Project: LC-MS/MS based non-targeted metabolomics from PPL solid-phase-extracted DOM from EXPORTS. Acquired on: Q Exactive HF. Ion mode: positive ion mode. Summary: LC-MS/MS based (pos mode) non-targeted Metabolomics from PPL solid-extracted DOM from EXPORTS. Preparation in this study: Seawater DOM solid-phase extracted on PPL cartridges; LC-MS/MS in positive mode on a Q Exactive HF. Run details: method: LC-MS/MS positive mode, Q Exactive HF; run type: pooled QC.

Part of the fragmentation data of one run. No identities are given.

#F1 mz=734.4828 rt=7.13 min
[74.0970 (1.000) 183.1625 (0.546) 185.1592 (0.513) 147.1856 (0.158) 224.2126 (0.093) 55.8965 (0.046) 540.5421 (0.044) 175.8439 (0.042) 79.0111 (0.041)]

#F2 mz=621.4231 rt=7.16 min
[74.0971 (1.000) 183.1626 (0.471) 185.1594 (0.108) 147.1854 (0.076)]

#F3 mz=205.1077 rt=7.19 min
[171.0141 (1.000) 155.0191 (0.238) 153.0035 (0.231) 197.0660 (0.217) 137.0086 (0.059) 194.0305 (0.051)]

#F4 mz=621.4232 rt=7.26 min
[74.0971 (1.000) 183.1624 (0.503) 185.1594 (0.131) 147.1857 (0.087) 219.8648 (0.054)]

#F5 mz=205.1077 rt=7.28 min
[171.0140 (1.000) 155.0191 (0.261) 153.0036 (0.232) 197.0662 (0.178) 137.0087 (0.073) 194.0297 (0.040)]

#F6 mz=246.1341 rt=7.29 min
[171.0141 (1.000) 197.0658 (0.638) 153.0036 (0.283) 155.0195 (0.209) 223.1179 (0.167) 137.0089 (0.138) 181.0706 (0.074) 100.0761 (0.064) 224.2171 (0.063) 216.0269 (0.047)]

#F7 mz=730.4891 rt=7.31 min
[74.0970 (1.000) 183.1623 (0.742) 185.1593 (0.135) 147.1856 (0.127) 220.0575 (0.060)]

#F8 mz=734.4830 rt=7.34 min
[74.0971 (1.000) 183.1624 (0.477) 185.1596 (0.451) 147.1862 (0.123) 88.9242 (0.066) 181.8800 (0.065) 459.0959 (0.062) 634.4239 (0.061) 80.9646 (0.055)]

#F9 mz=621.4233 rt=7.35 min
[74.0970 (1.000) 183.1624 (0.571) 147.1862 (0.121) 185.1592 (0.113)]

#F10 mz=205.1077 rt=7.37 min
[171.0141 (1.000) 153.0035 (0.253) 155.0193 (0.247) 197.0662 (0.212) 137.0087 (0.073)]

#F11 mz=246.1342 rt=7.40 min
[171.0141 (1.000) 197.0662 (0.560) 153.0036 (0.280) 155.0190 (0.212) 223.1177 (0.181) 179.0551 (0.090) 181.0726 (0.079) 224.2134 (0.072) 116.9714 (0.064) 203.0812 (0.056) 184.9602 (0.054) 93.8563 (0.047)]

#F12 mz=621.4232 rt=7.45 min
[74.0971 (1.000) 183.1624 (0.759) 185.1593 (0.169) 147.1856 (0.132) 221.8965 (0.075) 92.9095 (0.049) 506.0702 (0.046)]

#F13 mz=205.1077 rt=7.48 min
[171.0141 (1.000) 153.0036 (0.232) 155.0192 (0.226) 197.0662 (0.206) 137.0089 (0.078) 194.0300 (0.049)]

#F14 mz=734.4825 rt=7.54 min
[74.0971 (1.000) 185.1592 (0.467) 183.1625 (0.458) 218.9563 (0.169) 147.1859 (0.130) 303.3275 (0.059) 466.6503 (0.043) 68.9801 (0.041)]

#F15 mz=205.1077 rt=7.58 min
[171.0140 (1.000) 155.0191 (0.230) 153.0034 (0.228) 197.0660 (0.220) 137.0090 (0.067) 194.0298 (0.052)]

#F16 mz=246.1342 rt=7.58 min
[171.0139 (1.000) 197.0660 (0.639) 153.0035 (0.283) 155.0190 (0.238) 223.1175 (0.153) 179.0556 (0.107) 137.0081 (0.075) 194.0296 (0.070) 181.0707 (0.055) 84.8854 (0.042) 149.0538 (0.042) 88.0764 (0.041) 109.9858 (0.041) 97.0081 (0.040)]

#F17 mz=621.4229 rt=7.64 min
[74.0971 (1.000) 183.1623 (0.617) 185.1593 (0.152) 147.1854 (0.112)]

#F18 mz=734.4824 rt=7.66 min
[74.0970 (1.000) 183.1626 (0.490) 185.1594 (0.486) 218.8490 (0.161) 147.1860 (0.145) 554.4330 (0.059) 416.0198 (0.057) 60.9545 (0.056) 159.9970 (0.050) 68.0341 (0.047)]

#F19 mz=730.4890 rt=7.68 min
[74.0971 (1.000) 183.1625 (0.937) 185.1598 (0.190) 147.1857 (0.117)]

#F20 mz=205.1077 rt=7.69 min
[171.0139 (1.000) 155.0191 (0.245) 197.0660 (0.193) 153.0035 (0.192) 137.0085 (0.063) 194.0302 (0.053)]

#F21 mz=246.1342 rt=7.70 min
[171.0141 (1.000) 197.0661 (0.606) 153.0038 (0.326) 155.0188 (0.228) 223.1180 (0.152) 219.0835 (0.116) 179.0562 (0.081) 181.0710 (0.071) 137.0086 (0.070)]

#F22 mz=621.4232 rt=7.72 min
[74.0971 (1.000) 183.1623 (0.580) 185.1594 (0.130) 218.7900 (0.086) 147.1856 (0.054)]

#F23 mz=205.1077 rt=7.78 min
[171.0141 (1.000) 155.0191 (0.250) 197.0663 (0.238) 153.0036 (0.222) 137.0086 (0.056) 194.0302 (0.053)]

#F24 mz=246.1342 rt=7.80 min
[171.0140 (1.000) 197.0664 (0.650) 153.0038 (0.299) 217.2690 (0.245) 155.0193 (0.210) 223.1178 (0.136) 179.0555 (0.097) 181.0719 (0.067) 137.0086 (0.063) 194.0300 (0.041)]

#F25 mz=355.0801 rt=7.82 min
[242.9546 (1.000) 355.0793 (0.403) 198.9647 (0.396) 216.7948 (0.139) 62.9823 (0.111) 216.8205 (0.073) 303.3255 (0.054) 91.0575 (0.047) 73.0474 (0.042)]

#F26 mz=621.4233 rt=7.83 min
[74.0971 (1.000) 183.1625 (0.583) 185.1592 (0.132) 147.1856 (0.096) 218.1487 (0.069)]

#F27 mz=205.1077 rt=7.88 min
[171.0141 (1.000) 155.0192 (0.230) 197.0661 (0.223) 153.0035 (0.212) 137.0087 (0.077) 194.0304 (0.050)]

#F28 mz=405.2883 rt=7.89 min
[74.0971 (1.000) 220.2503 (0.193) 193.0064 (0.065) 73.8923 (0.057)]

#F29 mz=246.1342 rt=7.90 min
[171.0141 (1.000) 197.0664 (0.668) 153.0034 (0.296) 155.0186 (0.216) 223.1175 (0.207) 217.7647 (0.203) 179.0560 (0.109) 181.0714 (0.090) 137.0086 (0.086) 205.1082 (0.050) 220.0830 (0.046) 204.8121 (0.043)]

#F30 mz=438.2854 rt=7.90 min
[74.0971 (1.000) 57.0705 (0.107) 303.3281 (0.058) 77.8914 (0.045)]

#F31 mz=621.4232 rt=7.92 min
[74.0971 (1.000) 183.1624 (0.582) 185.1590 (0.135) 147.1856 (0.085) 218.7773 (0.081)]

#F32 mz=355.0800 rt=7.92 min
[242.9547 (1.000) 355.0796 (0.562) 198.9650 (0.356) 74.0971 (0.145) 91.0578 (0.119) 62.9824 (0.088) 224.9449 (0.071) 73.0477 (0.071) 308.8993 (0.069) 174.1804 (0.056) 257.9611 (0.052)]

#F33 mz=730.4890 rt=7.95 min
[183.1624 (1.000) 74.0971 (0.966) 185.1593 (0.181) 147.1856 (0.135) 292.2283 (0.086) 303.3179 (0.068)]

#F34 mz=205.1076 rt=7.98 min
[171.0140 (1.000) 155.0190 (0.260) 197.0663 (0.221) 153.0034 (0.206) 137.0084 (0.064) 194.0301 (0.056)]

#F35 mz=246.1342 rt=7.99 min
[171.0141 (1.000) 197.0661 (0.696) 153.0036 (0.227) 155.0191 (0.217) 223.1182 (0.206) 179.0557 (0.120) 137.0084 (0.089) 218.1981 (0.077) 218.1734 (0.070) 181.0705 (0.068) 194.0295 (0.045)]

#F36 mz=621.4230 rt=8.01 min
[74.0970 (1.000) 183.1622 (0.529) 185.1593 (0.116) 147.1861 (0.096)]

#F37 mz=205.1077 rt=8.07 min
[171.0140 (1.000) 155.0191 (0.240) 153.0034 (0.222) 197.0661 (0.219) 137.0088 (0.062) 194.0299 (0.043)]

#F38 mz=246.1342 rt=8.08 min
[171.0141 (1.000) 197.0663 (0.694) 153.0036 (0.345) 155.0194 (0.234) 223.1185 (0.234) 179.0553 (0.107) 181.0712 (0.090) 218.1969 (0.073) 220.0819 (0.066) 194.0298 (0.061) 137.0083 (0.060) 218.1719 (0.049) 205.1073 (0.043)]

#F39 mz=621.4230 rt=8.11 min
[74.0970 (1.000) 183.1623 (0.520) 185.1596 (0.128) 147.1859 (0.096) 218.0509 (0.072) 218.0254 (0.042)]

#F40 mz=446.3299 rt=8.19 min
[74.0970 (1.000) 217.8511 (0.324) 57.0706 (0.085) 437.3725 (0.070) 84.0170 (0.063) 265.2874 (0.061) 248.1328 (0.057) 61.9377 (0.057) 50.8998 (0.054)]

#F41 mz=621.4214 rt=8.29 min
[621.4191 (1.000) 74.0971 (0.666) 183.1624 (0.401) 185.1596 (0.094) 147.1858 (0.077) 219.2643 (0.036) 69.0450 (0.028)]

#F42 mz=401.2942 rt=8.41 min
[74.0971 (1.000) 183.1624 (0.120) 218.0472 (0.114)]

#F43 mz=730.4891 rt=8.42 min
[183.1624 (1.000) 74.0971 (0.969) 185.1591 (0.190) 217.9967 (0.109) 147.1855 (0.102) 292.2283 (0.056)]

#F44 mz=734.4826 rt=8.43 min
[74.0971 (1.000) 183.1626 (0.539) 185.1592 (0.449) 147.1857 (0.140) 331.9287 (0.060) 593.3173 (0.059) 729.8952 (0.053) 73.0037 (0.050) 285.9673 (0.050) 147.8247 (0.049) 113.0990 (0.048) 157.1333 (0.046)]

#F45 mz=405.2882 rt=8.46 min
[74.0970 (1.000) 303.3336 (0.131) 185.1611 (0.104)]

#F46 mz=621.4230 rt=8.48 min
[74.0970 (1.000) 183.1624 (0.587) 621.4195 (0.325) 185.1593 (0.117) 147.1856 (0.103)]

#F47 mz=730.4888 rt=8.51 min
[74.0970 (1.000) 183.1624 (0.941) 185.1590 (0.193) 147.1860 (0.152) 292.2281 (0.056)]

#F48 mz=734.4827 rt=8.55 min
[74.0971 (1.000) 183.1624 (0.618) 185.1594 (0.452) 147.1855 (0.138) 606.5179 (0.077) 375.2743 (0.068) 324.3071 (0.068) 705.3247 (0.065) 592.1891 (0.061) 125.9603 (0.057) 307.9154 (0.056)]

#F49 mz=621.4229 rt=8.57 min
[74.0970 (1.000) 183.1626 (0.490) 621.4185 (0.219) 218.0005 (0.130) 185.1600 (0.129) 147.1857 (0.102)]

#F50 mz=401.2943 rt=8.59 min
[74.0971 (1.000) 401.2886 (0.214) 183.1629 (0.106) 220.0741 (0.054) 147.1853 (0.044)]

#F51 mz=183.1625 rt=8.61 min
[74.0971 (1.000) 113.9640 (0.341) 131.9745 (0.142) 57.0706 (0.126) 72.9377 (0.085) 159.9699 (0.080) 118.9675 (0.066) 95.0865 (0.065) 141.9588 (0.049) 155.9749 (0.047) 97.9692 (0.042) 81.0705 (0.041)]

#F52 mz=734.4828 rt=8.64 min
[74.0970 (1.000) 185.1593 (0.609) 183.1626 (0.539) 303.3163 (0.119) 147.1853 (0.118) 463.4420 (0.070) 703.7552 (0.063) 204.1289 (0.057) 66.0858 (0.056) 292.2306 (0.056) 336.8754 (0.055) 122.0222 (0.052) 52.0366 (0.050) 73.0800 (0.050)]

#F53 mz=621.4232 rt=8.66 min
[74.0971 (1.000) 183.1625 (0.617) 621.4167 (0.203) 216.7922 (0.181) 185.1591 (0.130) 147.1856 (0.094) 303.3119 (0.048)]

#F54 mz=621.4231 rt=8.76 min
[74.0971 (1.000) 183.1623 (0.556) 185.1591 (0.130) 621.4158 (0.099) 147.1861 (0.069)]

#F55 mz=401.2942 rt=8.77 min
[74.0971 (1.000) 123.0206 (0.207) 183.1630 (0.128) 147.1857 (0.043)]

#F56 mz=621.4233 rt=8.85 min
[74.0971 (1.000) 183.1625 (0.573) 621.4153 (0.144) 185.1596 (0.104) 147.1857 (0.102)]

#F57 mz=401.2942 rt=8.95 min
[74.0971 (1.000) 183.1625 (0.143) 216.8112 (0.142) 303.3138 (0.047) 303.3522 (0.044)]

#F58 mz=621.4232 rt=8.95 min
[74.0970 (1.000) 183.1623 (0.555) 185.1595 (0.149) 147.1862 (0.109) 223.2580 (0.045) 621.4208 (0.040)]

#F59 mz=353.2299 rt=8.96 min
[268.0967 (1.000) 353.2314 (0.119) 286.1068 (0.115)]

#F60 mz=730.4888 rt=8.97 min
[74.0971 (1.000) 183.1623 (0.832) 185.1592 (0.179) 147.1857 (0.127) 222.1157 (0.045)]

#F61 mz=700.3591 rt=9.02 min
[268.0967 (1.000) 314.1374 (0.198) 286.1063 (0.150) 303.3155 (0.059)]

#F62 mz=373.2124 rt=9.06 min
[60.0815 (1.000) 268.0969 (0.883) 286.1074 (0.141)]

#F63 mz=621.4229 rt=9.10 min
[74.0971 (1.000) 183.1623 (0.599) 185.1596 (0.142) 147.1859 (0.108)]

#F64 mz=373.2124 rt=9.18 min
[268.0967 (1.000) 60.0815 (0.953) 286.1079 (0.116)]

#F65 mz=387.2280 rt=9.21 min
[268.0969 (1.000) 74.0972 (0.283) 286.1061 (0.135) 222.7602 (0.064) 268.0668 (0.063) 74.1014 (0.060) 222.7814 (0.050) 261.0951 (0.049) 314.3925 (0.047) 94.8857 (0.046) 192.0275 (0.044) 143.8936 (0.043) 277.7382 (0.042) 108.0345 (0.042)]

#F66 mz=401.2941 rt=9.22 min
[74.0971 (1.000) 401.2909 (0.187) 183.1624 (0.113) 220.5473 (0.064) 220.5679 (0.062)]

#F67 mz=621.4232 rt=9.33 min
[74.0971 (1.000) 183.1623 (0.443) 621.4219 (0.215) 185.1600 (0.108) 147.1855 (0.104) 384.6718 (0.051) 303.3114 (0.051) 349.2108 (0.050) 89.0060 (0.044)]

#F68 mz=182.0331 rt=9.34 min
[117.9907 (1.000) 136.0011 (0.956) 99.9804 (0.254) 159.0172 (0.187) 58.9541 (0.146) 116.9722 (0.131) 141.0068 (0.130) 96.9722 (0.094) 112.9667 (0.084) 139.9880 (0.081) 140.0693 (0.058) 112.0840 (0.047) 99.1054 (0.047)]

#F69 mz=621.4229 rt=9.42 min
[74.0971 (1.000) 183.1624 (0.585) 185.1588 (0.131) 218.9734 (0.124) 147.1861 (0.108) 621.4205 (0.047) 303.3233 (0.043)]

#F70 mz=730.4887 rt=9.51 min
[74.0971 (1.000) 183.1624 (0.798) 216.7995 (0.317) 147.1853 (0.135) 185.1588 (0.127) 303.3272 (0.098) 292.2285 (0.069) 368.1265 (0.041) 348.2762 (0.040)]

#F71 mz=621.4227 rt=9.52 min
[74.0970 (1.000) 183.1624 (0.595) 218.2108 (0.154) 185.1589 (0.140) 621.4149 (0.131) 147.1854 (0.106) 343.9773 (0.041) 533.2409 (0.041)]

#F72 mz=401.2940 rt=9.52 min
[74.0970 (1.000) 183.1617 (0.104)]

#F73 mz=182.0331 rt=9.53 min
[136.0011 (1.000) 117.9907 (0.948) 99.9804 (0.266) 159.0170 (0.192) 141.0064 (0.117) 58.9541 (0.102) 139.9882 (0.055) 116.9724 (0.054)]

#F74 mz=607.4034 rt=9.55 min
[607.4042 (1.000) 218.5931 (0.278) 303.3230 (0.120) 160.3599 (0.079) 75.4103 (0.074) 73.7510 (0.066) 54.5635 (0.065) 86.3998 (0.055) 50.2687 (0.054)]

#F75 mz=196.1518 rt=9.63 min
[91.0579 (1.000) 173.1357 (0.355) 81.0705 (0.203) 73.0475 (0.161) 114.0736 (0.118) 105.0734 (0.097) 61.0111 (0.086) 107.0526 (0.079) 196.1517 (0.070) 80.9485 (0.063) 93.0371 (0.059) 154.1227 (0.050) 149.9614 (0.044)]

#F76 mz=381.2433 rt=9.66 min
[381.2439 (1.000) 358.2514 (0.472) 340.2403 (0.188) 322.2313 (0.102) 80.9484 (0.052) 133.1009 (0.048) 363.2310 (0.047) 357.2495 (0.046) 308.1907 (0.043) 95.0863 (0.043) 71.8944 (0.042) 141.8879 (0.040) 57.0703 (0.040) 363.0552 (0.040)]

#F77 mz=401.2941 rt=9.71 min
[74.0971 (1.000) 183.1620 (0.120)]

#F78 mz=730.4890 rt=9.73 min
[74.0970 (1.000) 183.1623 (0.777) 185.1592 (0.176) 147.1858 (0.125) 218.9827 (0.063) 303.3229 (0.055) 292.2280 (0.048) 219.0074 (0.041)]

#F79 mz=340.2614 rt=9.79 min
[74.0970 (1.000) 98.9846 (0.465) 57.0706 (0.125)]

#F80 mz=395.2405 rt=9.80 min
[80.9485 (1.000) 359.1587 (0.299) 217.2088 (0.137) 217.2348 (0.099) 74.0973 (0.072) 303.3272 (0.054) 81.0706 (0.049) 359.2045 (0.048) 95.0860 (0.045)]

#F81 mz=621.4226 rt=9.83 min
[621.4183 (1.000) 74.0970 (0.953) 183.1621 (0.500) 185.1595 (0.124) 147.1859 (0.107) 69.0449 (0.040)]

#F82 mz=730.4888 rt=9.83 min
[74.0970 (1.000) 183.1623 (0.924) 147.1859 (0.138) 185.1597 (0.118) 221.0648 (0.076) 276.0933 (0.043)]

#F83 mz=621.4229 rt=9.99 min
[74.0970 (1.000) 183.1623 (0.537) 185.1600 (0.155) 147.1857 (0.087) 621.4160 (0.050) 219.8755 (0.049)]

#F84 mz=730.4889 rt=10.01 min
[74.0970 (1.000) 183.1623 (0.748) 185.1591 (0.174) 147.1859 (0.128) 219.0574 (0.087) 292.2274 (0.052)]

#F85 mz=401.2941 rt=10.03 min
[74.0971 (1.000) 401.2885 (0.216) 82.9454 (0.166) 183.1624 (0.125) 363.1901 (0.055)]

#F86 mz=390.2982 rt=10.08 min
[390.2998 (1.000) 74.0970 (0.559) 220.1882 (0.106) 233.0739 (0.050) 136.9228 (0.044) 125.0088 (0.040) 159.9998 (0.039) 272.1351 (0.038) 57.0708 (0.038)]

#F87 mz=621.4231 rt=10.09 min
[74.0970 (1.000) 183.1624 (0.498) 185.1595 (0.133) 147.1856 (0.126) 621.4205 (0.060)]

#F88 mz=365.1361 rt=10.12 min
[365.1355 (1.000) 57.0705 (0.080) 81.0702 (0.064) 80.9484 (0.060) 79.0127 (0.054) 95.0853 (0.052) 82.9042 (0.049) 303.3396 (0.049) 151.1545 (0.048) 109.1014 (0.047) 126.1665 (0.044)]

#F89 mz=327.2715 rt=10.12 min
[95.0164 (1.000) 77.0059 (0.417) 118.0322 (0.137) 327.2697 (0.121) 69.0707 (0.050) 81.0705 (0.045) 109.0319 (0.041) 95.0862 (0.041) 80.9485 (0.041)]

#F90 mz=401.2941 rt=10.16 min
[74.0971 (1.000) 383.2766 (0.195) 183.1617 (0.128) 343.2226 (0.078) 217.8366 (0.051) 147.1855 (0.042)]

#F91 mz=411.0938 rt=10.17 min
[411.0945 (1.000) 217.8651 (0.222) 217.8390 (0.110) 80.9482 (0.109) 74.0970 (0.101) 303.3124 (0.086) 316.6971 (0.067) 343.2285 (0.065) 269.9016 (0.064) 93.0511 (0.063) 138.0736 (0.058)]
